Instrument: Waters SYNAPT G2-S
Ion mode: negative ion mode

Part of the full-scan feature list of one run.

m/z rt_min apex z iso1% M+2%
218.853 10.46 6.8e2 - - -
407.118 10.46 6.0e2 - - -
285.206 10.46 4.3e2 - - -
283.227 10.48 1.9e3 1 21 -
327.253 10.48 1.8e3 - - -
272.883 10.48 9.5e2 - - -
493.243 10.48 6.9e2 - - -
339.254 10.48 6.2e2 - - -
480.138 10.48 4.9e2 - - -
195.906 10.50 1.4e3 - - -
511.162 10.50 5.7e2 - - -
143.924 10.50 4.8e2 - - -
392.170 10.50 4.4e2 - - -
325.201 10.51 1.0e3 - - -
383.230 10.51 1.0e3 - - -
281.211 10.51 6.0e2 - - -
395.149 10.51 5.3e2 - - -
118.927 10.53 1.5e3 - - -
472.194 10.55 5.2e2 - - -
601.360 10.55 4.8e2 - - -
415.269 10.57 8.1e2 - - -
238.913 10.57 4.8e2 - - -
451.303 10.58 7.5e2 - - -
299.222 10.58 4.7e2 - - -
557.334 10.60 9.3e2 1 45 -
264.161 10.60 8.2e2 - - -
296.230 10.60 8.1e2 - - -
363.216 10.60 7.8e2 - - -
369.263 10.60 6.0e2 - - -
439.175 10.62 1.0e3 - - -
435.234 10.62 9.8e2 - - -
484.963 10.62 8.3e2 - - -
400.184 10.62 6.2e2 - - -
493.167 10.62 4.2e2 - - -
379.271 10.65 1.8e3 - - -
177.903 10.65 1.4e3 - - -
514.312 10.65 6.4e2 - - -
729.452 10.65 6.0e2 - - -
512.172 10.65 5.8e2 - - -
443.115 10.65 5.4e2 - - -
383.223 10.65 4.1e2 - - -
262.181 10.66 1.2e3 - - -
393.267 10.66 5.0e2 - - -
392.234 10.66 4.6e2 - - -
340.219 10.66 4.5e2 - - -
553.186 10.66 4.4e2 - - -
309.244 10.66 4.2e2 - - -
403.124 10.68 5.6e2 - - -
440.176 10.68 4.0e2 - - -
368.248 10.70 1.4e3 - - -
435.232 10.70 1.2e3 - - -
357.216 10.70 6.1e2 - - -
384.238 10.70 5.0e2 - - -
352.223 10.71 1.8e3 - - -
371.186 10.71 1.2e3 - - -
286.247 10.71 5.5e2 - - -
159.893 10.71 5.2e2 - - -
448.189 10.71 4.5e2 - - -
541.008 10.73 1.8e3 - - -
379.280 10.75 9.6e2 - - -
396.252 10.75 5.5e2 - - -
281.174 10.77 1.2e3 - - -
341.207 10.77 7.5e2 - - -
451.341 10.77 6.9e2 - - -
763.462 10.77 4.6e2 - - -
214.190 10.77 4.3e2 - - -
353.216 10.78 8.8e2 - - -
631.074 10.78 8.4e2 - - -
313.110 10.78 8.3e2 - - -
646.954 10.78 6.4e2 - - -
479.116 10.78 5.3e2 - - -
337.236 10.78 4.9e2 - - -
341.196 10.80 1.8e3 - - -
499.642 10.80 1.0e3 - - -
441.251 10.80 5.0e2 - - -
435.203 10.80 4.7e2 - - -
196.025 10.80 4.0e2 - - -
341.269 10.83 1.7e3 - - -
313.275 10.83 1.1e3 - - -
353.228 10.83 1.1e3 - - -
324.221 10.83 8.7e2 - - -
423.232 10.83 5.1e2 - - -
363.255 10.83 4.8e2 - - -
397.249 10.83 4.1e2 - - -
529.640 10.85 1.7e3 - - -
407.186 10.85 1.5e3 - - -
613.211 10.85 1.0e3 1 42 -
309.145 10.85 1.0e3 - - -
465.319 10.85 8.9e2 - - -
439.123 10.85 8.4e2 1 35 -
728.451 10.85 7.9e2 - - -
447.185 10.85 7.8e2 - - -
435.236 10.85 5.3e2 - - -
292.228 10.85 4.8e2 - - -
275.200 10.85 4.6e2 - - -
443.301 10.85 4.2e2 - - -
228.205 10.85 4.1e2 - - -
325.238 10.86 1.3e3 - - -
196.904 10.86 1.0e3 - - -
469.644 10.86 9.6e2 - - -
